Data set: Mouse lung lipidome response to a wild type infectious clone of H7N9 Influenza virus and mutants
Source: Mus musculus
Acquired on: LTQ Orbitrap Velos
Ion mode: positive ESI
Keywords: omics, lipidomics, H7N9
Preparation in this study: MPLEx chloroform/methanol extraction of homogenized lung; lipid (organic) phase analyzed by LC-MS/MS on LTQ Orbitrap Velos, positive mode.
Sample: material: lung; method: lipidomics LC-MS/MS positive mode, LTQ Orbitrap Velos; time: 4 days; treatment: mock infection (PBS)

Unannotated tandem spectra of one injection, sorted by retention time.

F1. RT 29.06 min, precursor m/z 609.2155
m/z  Abundance
511.5438  0.502
546.3879  0.363
549.5438  0.290
551.4052  0.236
552.4775  0.279
563.4847  0.535
564.5222  0.316
590.5405  0.385
591.5365  1.000
592.4936  0.330

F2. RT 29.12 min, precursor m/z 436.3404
m/z  Abundance
98.9837  0.239
100.1118  1.000
149.0227  0.801
167.0319  0.058
210.1809  0.057
237.0968  0.053
241.1978  0.049
300.3720  0.065
317.7079  0.060
348.7237  0.053

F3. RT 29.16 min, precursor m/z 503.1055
m/z  Abundance
149.0443  1.000
167.0547  0.238
221.0835  0.178
281.0501  0.558
299.0607  0.740
326.9640  0.103
341.0168  0.110
344.9751  0.467
359.0273  0.178
415.0352  0.253

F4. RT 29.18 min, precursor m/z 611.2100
m/z  Abundance
149.0443  0.215
221.0833  0.330
222.0834  0.156
281.0493  0.156
285.0087  0.309
286.0087  0.237
299.0610  0.163
355.0684  0.651
356.0689  1.000
401.9836  0.170

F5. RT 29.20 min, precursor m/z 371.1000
m/z  Abundance
116.9676  0.313
159.0143  0.026
192.8964  0.024
195.0351  1.000
266.9974  0.022
268.9487  0.100
285.0085  0.149
310.9958  0.055
329.0065  0.031
355.0683  0.054

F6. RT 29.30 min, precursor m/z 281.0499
m/z  Abundance
179.0636  0.049
207.1600  0.073
221.1632  0.185
225.0742  0.052
235.2391  0.100
245.1664  0.152
253.2754  0.040
262.1740  0.040
263.1996  1.000
264.2340  0.090

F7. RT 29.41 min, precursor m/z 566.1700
m/z  Abundance
184.0839  0.223
281.1129  0.158
297.2045  0.101
298.9584  0.248
371.1667  0.117
372.2044  0.212
506.3334  0.118
521.1528  1.000
547.5865  0.197
548.4563  0.730

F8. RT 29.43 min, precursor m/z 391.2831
m/z  Abundance
113.0965  0.306
148.9631  1.000
166.9603  0.213
233.1072  0.031
247.0540  0.027
261.1045  0.201
275.0814  0.033
279.0853  0.990
373.3133  0.066

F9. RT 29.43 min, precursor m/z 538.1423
m/z  Abundance
149.0442  1.000
281.0495  0.622
283.0476  0.816
299.0609  0.859
300.0612  0.358
301.0575  0.909
346.9727  0.315
361.0226  0.266
417.0330  0.810
419.8489  0.216

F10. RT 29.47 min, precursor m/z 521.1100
m/z  Abundance
206.9887  0.114
223.0609  0.408
281.0280  1.000
283.0157  0.201
297.0772  0.338
299.0792  0.244
475.3957  0.145
502.4724  0.318
503.3072  0.636
505.1237  0.894

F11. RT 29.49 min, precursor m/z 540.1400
m/z  Abundance
283.0526  0.071
459.4079  0.128
477.3953  0.348
494.5009  0.060
495.3333  0.575
505.5633  0.065
507.2062  0.178
521.7589  0.165
522.5834  0.194
523.2191  1.000

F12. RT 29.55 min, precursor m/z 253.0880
m/z  Abundance
122.9885  0.077
137.0761  0.082
193.1684  0.169
195.0893  0.688
197.1824  0.115
207.0751  0.165
211.0116  0.811
217.2220  0.144
225.2284  0.071
235.1906  1.000

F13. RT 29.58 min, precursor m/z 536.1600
m/z  Abundance
149.0443  0.469
167.0547  0.121
221.0835  0.105
223.0627  0.106
281.0502  0.752
299.0608  1.000
341.0161  0.094
344.9753  0.153
359.0276  0.155
415.0352  0.555

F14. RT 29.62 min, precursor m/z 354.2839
m/z  Abundance
103.0258  1.000
175.0357  0.741
266.9319  0.072
309.2473  0.038
336.3339  0.090
337.1986  0.336

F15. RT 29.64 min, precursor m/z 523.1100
m/z  Abundance
225.1259  0.152
281.0103  0.239
282.0922  0.161
283.1091  0.349
299.1595  0.185
463.4000  0.170
477.5290  0.161
504.4066  0.435
505.3519  1.000
507.2025  0.123

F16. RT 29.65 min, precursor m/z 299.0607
m/z  Abundance
100.9066  0.494
111.0437  1.000
115.0145  0.431
123.0822  0.451
152.0050  0.420
179.8937  0.380
214.9706  0.432
242.7712  0.425
249.0350  0.603

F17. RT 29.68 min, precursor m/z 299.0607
m/z  Abundance
193.1682  0.168
199.0217  0.404
239.1526  0.268
253.2448  0.301
254.1613  0.203
257.1943  0.154
263.1794  0.301
281.1937  1.000
282.1259  0.190
283.0515  0.343

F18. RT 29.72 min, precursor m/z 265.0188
m/z  Abundance
123.0912  0.094
149.0780  0.122
190.9245  0.090
205.0815  0.172
207.2459  0.176
219.2099  0.118
221.1251  0.087
229.2391  0.149
247.1503  1.000
248.0711  0.139

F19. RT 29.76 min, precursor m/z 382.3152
m/z  Abundance
103.0315  1.000
175.0118  0.528
284.2083  0.042
308.2588  0.039
319.2637  0.045
320.1588  0.037
337.2161  0.227
346.2505  0.035
364.2831  0.312
365.2385  0.085

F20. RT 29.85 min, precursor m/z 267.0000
m/z  Abundance
123.0315  0.101
169.1693  0.159
185.1302  0.046
207.2363  0.090
209.2100  0.107
211.0741  0.182
231.2117  0.154
239.2354  0.112
248.3026  0.057
249.2148  1.000

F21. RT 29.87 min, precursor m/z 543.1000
m/z  Abundance
479.4615  0.261
480.4946  0.320
483.4471  0.151
487.1396  0.185
497.4053  0.290
498.3746  0.199
508.3835  0.341
511.3350  0.829
525.2805  1.000
526.4149  0.615

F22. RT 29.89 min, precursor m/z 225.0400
m/z  Abundance
137.0800  0.074
151.1550  0.099
165.1184  0.076
179.1626  0.140
183.0368  0.323
189.2359  0.138
197.1225  0.113
207.1676  0.933
208.2350  0.150
209.0141  1.000

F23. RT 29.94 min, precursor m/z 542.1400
m/z  Abundance
461.3779  0.130
479.4381  0.418
484.3598  0.122
495.3424  0.285
496.4167  0.134
497.3997  0.392
507.3635  0.693
523.5073  0.120
524.5155  0.722
525.3802  1.000

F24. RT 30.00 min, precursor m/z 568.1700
m/z  Abundance
451.8455  0.090
487.4629  0.156
505.4235  0.546
510.5498  0.088
519.2316  0.153
522.8042  0.183
523.4802  1.000
549.5217  0.122
550.4180  0.472
551.3059  0.256

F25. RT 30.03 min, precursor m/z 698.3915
m/z  Abundance
221.0058  0.289
369.1608  0.189
557.4882  0.173
600.5975  0.674
635.6237  0.302
653.5037  0.420
662.4628  0.173
667.7633  0.242
680.4785  1.000
681.4813  0.254

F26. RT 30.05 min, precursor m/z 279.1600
m/z  Abundance
137.0468  0.035
149.0274  0.237
165.1393  0.042
166.9793  0.117
205.0074  1.000
219.2560  0.052
221.1927  0.068
243.2730  0.042
251.2210  0.035
261.2277  0.339

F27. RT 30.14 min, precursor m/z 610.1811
m/z  Abundance
149.0443  0.182
221.0834  0.318
239.0941  0.148
281.0497  0.149
285.0085  0.376
299.0608  0.216
355.0686  1.000
400.9836  0.126
415.0347  0.090
418.9937  0.080

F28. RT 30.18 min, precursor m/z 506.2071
m/z  Abundance
155.0571  0.165
282.0471  0.093
371.1326  0.144
443.3542  0.175
461.3272  1.000
487.4042  0.203
488.3239  0.251
489.3437  0.156
490.1097  0.161
497.5778  0.083

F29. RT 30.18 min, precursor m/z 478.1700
m/z  Abundance
95.0853  0.579
97.0603  0.417
100.1119  1.000
104.9116  0.450
125.1037  0.497
149.0432  0.464
324.3588  0.556
325.2733  0.539
356.8905  0.474
460.2774  0.576

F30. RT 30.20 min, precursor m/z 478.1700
m/z  Abundance
127.0287  0.067
237.0457  0.113
348.3229  0.059
371.0449  0.428
381.3354  0.060
415.2899  0.151
433.2377  0.554
459.5377  0.131
460.3770  0.564
461.1829  1.000

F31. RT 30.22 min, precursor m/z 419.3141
m/z  Abundance
71.1002  0.062
127.0580  0.826
148.9717  0.178
275.0858  1.000
293.1318  0.471
356.4318  0.079
359.1956  0.111
363.3008  0.070
401.3096  0.383
402.3037  0.117

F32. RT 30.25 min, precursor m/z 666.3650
m/z  Abundance
215.1421  0.027
223.0508  0.043
271.2047  0.071
279.1134  0.085
335.1756  0.098
433.1522  0.062
453.1209  0.087
509.1830  0.416
565.2457  0.120
621.3081  1.000

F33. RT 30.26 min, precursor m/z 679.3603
m/z  Abundance
184.0174  0.206
494.5291  0.337
581.5433  0.234
605.5275  0.530
606.4404  1.000
615.6635  0.191
619.4045  0.359
621.4777  0.524
661.5284  0.748
662.4056  0.429

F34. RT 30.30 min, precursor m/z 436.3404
m/z  Abundance
98.1030  0.041
98.9838  0.370
100.1118  1.000
109.1006  0.045
128.9436  0.050
143.0145  0.042
149.0223  0.322
167.0350  0.044
168.1364  0.041
424.2827  0.042

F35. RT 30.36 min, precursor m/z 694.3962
m/z  Abundance
509.5306  0.076
551.5925  0.141
613.4667  0.074
621.3682  1.000
622.4226  0.088
631.6721  0.095
634.5292  0.101
649.7723  0.068
676.3522  0.255
679.2145  0.072

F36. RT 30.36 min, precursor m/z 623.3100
m/z  Abundance
147.1163  0.050
148.1196  0.028
244.9965  0.047
296.1118  0.022
377.0905  0.041
378.0937  0.044
433.1526  0.208
434.1563  0.355
435.1585  0.135
623.3146  1.000

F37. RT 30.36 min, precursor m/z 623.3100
m/z  Abundance
377.0937  0.067
378.1054  0.071
433.1802  0.424
434.1777  0.663
435.1685  0.161
454.1556  0.049
510.2232  0.101
566.2969  0.132
567.3011  0.056
623.3091  1.000

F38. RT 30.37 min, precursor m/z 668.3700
m/z  Abundance
280.1163  0.028
336.1804  0.040
454.1223  0.035
455.1245  0.031
510.1864  0.171
511.1885  0.225
566.2436  0.031
567.2500  0.087
622.3096  0.093
623.3137  1.000

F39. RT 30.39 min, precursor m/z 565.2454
m/z  Abundance
215.1486  0.038
241.1986  0.041
271.2385  0.108
279.1516  0.062
335.1807  0.164
453.1535  0.075
509.2524  1.000
510.1741  0.026

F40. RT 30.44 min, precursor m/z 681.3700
m/z  Abundance
397.2648  0.074
496.3942  0.140
509.5832  0.066
617.4868  0.119
621.4398  0.454
622.4276  1.000
625.5785  0.087
639.3497  0.075
662.4943  0.181
663.5629  0.317

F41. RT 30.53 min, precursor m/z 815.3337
m/z  Abundance
116.9677  0.371
184.0725  0.628
185.0760  0.040
195.0351  1.000
509.1638  0.024
630.5465  0.049
685.2239  0.028

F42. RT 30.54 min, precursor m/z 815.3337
m/z  Abundance
184.0041  0.134
194.9478  1.000
628.7744  0.045
629.5859  0.455
630.5785  0.603
771.3754  0.037
796.6261  0.056
797.7186  0.065

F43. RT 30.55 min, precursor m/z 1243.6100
m/z  Abundance
320.9891  0.070
509.3448  0.071
510.4406  0.062
565.3529  0.055
589.4769  0.090
621.5087  0.812
622.4028  1.000
623.4377  0.438
824.3711  0.049
1098.0142  0.103

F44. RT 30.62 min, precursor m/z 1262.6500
m/z  Abundance
947.4226  0.124
951.5061  0.383
952.5380  1.000
1057.2821  0.040
1096.4855  0.155
1176.6522  0.069
1204.9149  0.180
1221.9250  0.050

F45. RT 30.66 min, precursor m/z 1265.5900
m/z  Abundance
643.3737  0.572
644.3540  1.000
645.3228  0.610

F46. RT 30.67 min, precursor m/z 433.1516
m/z  Abundance
159.0529  0.020
215.1358  0.075
223.0516  0.079
244.9853  0.114
279.1256  0.216
321.0553  0.283
335.2003  0.029
377.1176  1.000
377.8925  0.029

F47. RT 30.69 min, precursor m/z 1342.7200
m/z  Abundance
689.4239  0.161
719.3885  0.182
721.1819  0.300
722.2977  1.000
921.4617  0.180
969.6316  0.155
1030.5699  0.138
1258.1112  0.260
1278.7771  0.165
1325.0826  0.491

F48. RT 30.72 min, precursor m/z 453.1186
m/z  Abundance
143.0853  0.036
159.0801  0.065
175.0151  0.056
205.0408  0.031
223.0513  1.000
241.0619  0.307
279.1141  0.113
297.1245  0.061
397.0594  0.473
453.1215  0.581

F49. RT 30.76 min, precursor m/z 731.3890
m/z  Abundance
183.9673  1.000
546.5518  0.187
590.4716  0.139
621.1488  0.098
633.6450  0.484
671.6654  0.172
675.5145  0.131
713.5292  0.979
714.7205  0.185
731.3964  0.595

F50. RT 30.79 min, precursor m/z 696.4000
m/z  Abundance
511.4588  0.399
598.6337  0.143
609.5306  0.133
621.4102  1.000
622.5402  0.247
623.3958  0.177
637.4319  0.147
651.4525  0.126
678.2529  0.291
679.4325  0.185

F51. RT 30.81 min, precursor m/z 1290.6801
m/z  Abundance
669.2391  0.773
806.3987  1.000
952.1766  0.734
963.5118  0.651
1035.4105  0.769
1105.8152  0.775
1132.4164  0.781
1168.1969  0.825
1230.3403  0.739
1231.0746  0.995

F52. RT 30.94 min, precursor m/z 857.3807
m/z  Abundance
184.0727  0.232
305.9769  0.092
369.1805  0.233
463.2136  0.089
465.2323  0.255
466.2386  0.144
485.2018  0.253
486.2019  0.260
745.3567  0.097
770.4733  1.000

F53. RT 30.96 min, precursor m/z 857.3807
m/z  Abundance
572.2565  0.048
650.4829  0.051
654.6743  0.051
672.5583  0.368
745.4823  0.039
769.6040  0.336
770.5972  1.000
801.4658  0.483
821.4875  0.044
839.5684  0.231

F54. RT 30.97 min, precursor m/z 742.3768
m/z  Abundance
184.0727  0.271
369.1821  0.133
543.1886  0.373
544.6533  0.071
599.2501  1.000
644.5288  0.094
655.3143  0.949
660.2853  0.097
684.2307  0.200
685.2333  0.132

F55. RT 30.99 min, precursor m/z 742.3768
m/z  Abundance
601.5547  0.065
644.4635  0.051
655.3135  0.113
660.3602  0.033
683.5444  0.104
684.4009  0.051
685.3563  0.059
697.3486  1.000
698.3254  0.024
724.4344  0.101

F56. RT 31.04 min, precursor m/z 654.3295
m/z  Abundance
448.2381  0.039
469.3641  0.047
581.4112  0.026
591.5528  0.032
598.3779  0.107
609.5920  0.020
636.3865  0.120
637.3511  1.000

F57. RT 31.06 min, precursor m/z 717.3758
m/z  Abundance
435.3775  0.063
441.3105  0.078
553.3578  0.069
619.4835  1.000
656.5986  0.062
659.6630  0.096
660.5464  0.098
661.4154  0.112
699.5181  0.454
700.5665  0.145

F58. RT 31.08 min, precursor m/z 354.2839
m/z  Abundance
103.0575  1.000
175.0891  0.750
267.0173  0.081
309.3586  0.026
336.3253  0.080
337.2305  0.347

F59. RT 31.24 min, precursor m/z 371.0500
m/z  Abundance
129.0366  0.078
147.0344  0.077
195.0325  0.096
241.1511  0.067
259.1700  0.268
295.0858  0.042
311.0787  0.057
329.0328  0.359
353.1862  0.117
355.1299  1.000

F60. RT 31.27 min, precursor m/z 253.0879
m/z  Abundance
123.1330  0.073
169.0312  0.078
177.0772  0.084
193.0632  0.176
195.0419  0.679
197.1618  0.100
207.2322  0.204
211.0110  0.784
217.1708  0.142
235.1995  1.000

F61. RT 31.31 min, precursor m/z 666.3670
m/z  Abundance
215.1424  0.028
223.0509  0.044
271.2047  0.070
279.1136  0.093
335.1758  0.097
433.1528  0.068
453.1214  0.090
509.1832  0.421
565.2462  0.126
621.3083  1.000

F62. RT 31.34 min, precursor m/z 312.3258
m/z  Abundance
183.0532  0.092
253.2718  0.100
254.2209  0.085
266.3271  0.082
267.1914  0.247
270.1726  0.111
276.2577  0.174
284.2321  0.238
294.2279  1.000
295.2818  0.421

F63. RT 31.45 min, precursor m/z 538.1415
m/z  Abundance
281.0451  0.070
282.0383  0.040
282.9950  0.102
475.3788  0.026
493.5138  0.046
505.0986  0.292
519.7538  0.034
521.0754  1.000

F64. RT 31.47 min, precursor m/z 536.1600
m/z  Abundance
149.0442  0.490
167.0548  0.107
221.0834  0.104
223.0624  0.096
281.0501  0.732
299.0607  1.000
341.0162  0.093
344.9750  0.165
359.0275  0.153
415.0350  0.565

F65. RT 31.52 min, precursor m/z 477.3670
m/z  Abundance
105.8832  0.482
105.9651  0.507
123.1168  0.688
138.0184  0.582
192.9807  0.542
336.7179  0.518
438.9026  0.470
449.4690  0.545
450.6932  0.515
477.3600  1.000

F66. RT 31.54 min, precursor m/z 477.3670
m/z  Abundance
221.2228  0.042
222.1014  0.048
369.2381  0.053
370.1245  0.268
417.3772  0.043
419.1971  0.084
432.4678  0.042
444.2320  0.077
459.4496  0.513
460.1881  1.000

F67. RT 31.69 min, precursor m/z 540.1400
m/z  Abundance
283.1498  0.115
459.5149  0.092
477.3648  0.451
479.9495  0.114
482.3368  0.096
495.4307  0.352
507.1182  0.326
521.7039  0.186
522.6209  0.310
523.2476  1.000

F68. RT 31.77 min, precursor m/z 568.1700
m/z  Abundance
281.1308  0.034
299.0732  0.029
505.3852  0.131
508.3697  0.030
510.5174  0.027
522.4775  0.121
523.1887  1.000
549.5459  0.065
550.4674  0.110
551.5828  0.053

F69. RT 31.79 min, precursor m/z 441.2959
m/z  Abundance
128.9945  0.378
269.1682  0.606
283.2746  0.724
301.1812  0.325
315.1637  0.825
329.2284  0.235
381.2712  0.544
396.4312  0.630
423.2495  1.000
424.3314  0.513

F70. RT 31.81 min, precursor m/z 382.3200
m/z  Abundance
103.0693  1.000
175.0387  0.475
283.1761  0.043
324.2303  0.047
327.2026  0.040
337.1853  0.214
346.3322  0.037
347.3070  0.061
364.2578  0.281
365.1544  0.107

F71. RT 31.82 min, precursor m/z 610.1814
m/z  Abundance
149.0442  0.157
221.0833  0.275
239.0936  0.155
281.0500  0.144
285.0084  0.299
299.0604  0.191
355.0683  1.000
400.9830  0.118
415.0352  0.091
418.9936  0.058

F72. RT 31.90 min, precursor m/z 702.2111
m/z  Abundance
297.0785  0.252
355.1760  0.299
371.1855  0.535
429.0485  0.572
445.2167  1.000
642.3620  0.171
667.1578  0.643
683.6920  0.267
684.5736  0.549
685.5521  0.281

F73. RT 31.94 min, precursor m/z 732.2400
m/z  Abundance
183.9989  1.000
371.1101  0.365
373.0615  0.381
429.0999  0.381
430.1038  0.307
431.0715  0.757
445.1133  0.337
446.1420  0.420
447.1275  0.859
669.0890  0.611

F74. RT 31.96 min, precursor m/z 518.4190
m/z  Abundance
419.3700  0.441
437.4493  0.078
455.2795  0.276
458.2924  0.092
459.3826  0.178
460.3267  0.103
473.3392  1.000
474.4328  0.107
500.3130  0.435
501.4803  0.284

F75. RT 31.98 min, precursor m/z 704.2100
m/z  Abundance
184.0544  0.295
371.1150  0.232
373.1335  0.337
429.0952  0.345
431.0891  0.558
445.1149  0.364
446.1835  0.237
447.2042  0.435
669.1265  1.000
686.7038  0.271

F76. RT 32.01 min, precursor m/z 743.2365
m/z  Abundance
305.2448  0.210
548.5887  0.455
571.2823  0.220
644.7601  0.507
645.5212  0.806
683.4752  1.000
698.5607  0.469
707.1632  0.235
724.7152  0.232
725.5795  0.459

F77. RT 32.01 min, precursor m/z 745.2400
m/z  Abundance
184.0504  0.403
303.0999  0.275
561.4525  0.300
647.8052  0.565
672.4282  0.431
684.8171  0.376
685.5699  0.503
699.7004  0.719
727.5717  1.000
728.5183  0.379

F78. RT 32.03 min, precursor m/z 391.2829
m/z  Abundance
113.0719  0.256
148.9582  0.909
166.9740  0.181
233.0854  0.022
261.0068  0.206
279.1006  1.000
373.2747  0.062

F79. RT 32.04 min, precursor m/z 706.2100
m/z  Abundance
183.9806  1.000
431.1595  0.126
432.1273  0.091
433.1035  0.080
447.1295  0.199
448.2056  0.108
449.1342  0.127
661.6436  0.121
671.1889  0.435
688.5541  0.140

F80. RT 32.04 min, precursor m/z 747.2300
m/z  Abundance
124.9366  0.044
124.9989  0.042
170.2128  0.030
184.0723  1.000
185.0754  0.081
449.1845  0.028
463.2166  0.192
465.2332  0.074
471.8596  0.030
567.7399  0.029

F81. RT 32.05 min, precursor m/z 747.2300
m/z  Abundance
184.0293  1.000
463.3346  0.147
562.5840  0.102
649.6311  0.258
687.6888  0.112
688.6902  0.168
703.6030  0.104
728.5994  0.156
729.6073  0.588
730.8809  0.251

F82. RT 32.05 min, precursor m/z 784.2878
m/z  Abundance
100.1118  0.208
120.9661  0.025
146.9809  0.026
184.0724  1.000
185.0760  0.086
207.9969  0.182
577.5163  0.054
599.5021  0.020

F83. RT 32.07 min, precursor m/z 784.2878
m/z  Abundance
184.0066  0.653
207.9201  0.207
421.2707  0.643
577.7188  0.171
599.5045  1.000
643.6433  0.496
697.6204  0.185
724.6929  0.300
725.5879  0.333
766.6500  0.348

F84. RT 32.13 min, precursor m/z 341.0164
m/z  Abundance
242.1532  0.042
267.1905  0.055
281.2365  0.099
285.2083  0.045
299.2118  0.067
305.2878  0.365
322.3632  0.152
323.2939  1.000
324.8335  0.590
326.0534  0.148

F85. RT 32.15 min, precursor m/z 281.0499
m/z  Abundance
179.0920  0.009
221.1387  0.013
254.9622  0.007
265.0190  0.120
266.9982  0.028
281.0503  1.000

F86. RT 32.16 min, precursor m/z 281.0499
m/z  Abundance
123.1604  0.073
205.2054  0.050
207.0459  0.070
221.1410  0.604
222.9914  0.053
235.1955  0.118
239.2346  0.089
245.1750  0.297
263.1631  1.000
264.2503  0.069

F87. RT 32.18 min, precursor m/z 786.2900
m/z  Abundance
183.9873  0.540
207.9205  0.097
422.3819  0.105
601.5863  1.000
688.6615  0.148
698.4385  0.127
726.6110  0.146
727.7550  0.151
767.6034  0.107
768.5327  0.311

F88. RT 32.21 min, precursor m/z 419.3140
m/z  Abundance
85.0878  0.225
113.1300  0.147
127.0776  0.669
141.0366  0.170
261.0384  0.234
274.3253  0.114
275.1463  1.000
279.1155  0.065
289.1748  0.206
293.1185  0.223

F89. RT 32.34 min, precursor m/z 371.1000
m/z  Abundance
116.9678  0.154
159.0146  0.028
192.8969  0.023
195.0354  1.000
268.9493  0.083
285.0089  0.157
310.9962  0.103
329.0067  0.121
353.0426  0.040
355.0692  0.187

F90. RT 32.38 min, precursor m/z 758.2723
m/z  Abundance
183.9994  1.000
281.0262  0.561
355.0960  0.106
429.1178  0.367
503.0353  0.644
617.6243  0.114
698.5773  0.438
699.4600  0.177
739.8845  0.105
740.6677  0.109

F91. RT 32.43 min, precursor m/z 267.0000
m/z  Abundance
95.0851  0.009
98.9840  0.021
116.9675  0.008
123.0801  0.010
169.0851  0.020
239.2004  0.009
249.1824  0.014
250.9692  0.009
256.9611  0.009
266.9982  1.000

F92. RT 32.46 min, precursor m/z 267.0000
m/z  Abundance
123.1024  0.084
155.1560  0.084
169.0851  0.145
203.0836  0.089
211.0062  0.217
221.1895  0.095
225.1466  0.095
231.2075  0.187
239.2238  0.119
249.1126  1.000

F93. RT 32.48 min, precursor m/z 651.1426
m/z  Abundance
341.3265  0.266
445.2796  0.141
477.5571  0.172
593.5668  0.278
594.7027  0.161
595.4587  0.307
605.8659  0.156
632.8425  0.321
633.5828  1.000
642.5337  0.226

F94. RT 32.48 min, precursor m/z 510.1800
m/z  Abundance
237.0784  1.000
238.0788  0.329
239.0749  0.736
313.0940  0.035

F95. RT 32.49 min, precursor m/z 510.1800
m/z  Abundance
237.0461  0.128
238.0543  0.062
239.0439  0.155
313.1340  0.022
460.2962  0.036
461.1322  1.000
461.9570  0.024
465.3431  0.034

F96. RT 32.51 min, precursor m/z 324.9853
m/z  Abundance
237.1724  0.076
265.2254  0.100
267.1661  0.057
279.1433  0.077
280.2283  0.081
283.1485  0.057
289.2596  0.151
293.1533  0.055
306.2746  0.063
307.2222  1.000

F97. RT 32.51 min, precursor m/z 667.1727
m/z  Abundance
223.0504  0.150
279.1144  0.144
280.1184  0.088
433.1527  0.159
434.1554  0.170
453.1205  0.097
454.1237  0.147
509.1818  0.163
510.1864  0.367
622.3116  1.000

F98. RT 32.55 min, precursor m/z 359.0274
m/z  Abundance
229.1951  0.175
247.1570  0.138
270.0877  0.123
271.1132  0.156
299.2909  0.178
314.2497  0.819
323.1820  0.167
340.1768  0.126
341.2082  1.000
342.2460  0.193

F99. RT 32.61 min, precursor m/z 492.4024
m/z  Abundance
270.1819  0.136
271.2735  0.025
447.3254  1.000
474.3189  0.052

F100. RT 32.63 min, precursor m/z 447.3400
m/z  Abundance
99.0589  0.065
141.0744  0.257
149.0105  0.025
195.1968  0.023
289.1137  0.398
307.1671  0.151
343.1039  0.051
429.3105  0.085
430.3253  0.052
431.1284  1.000
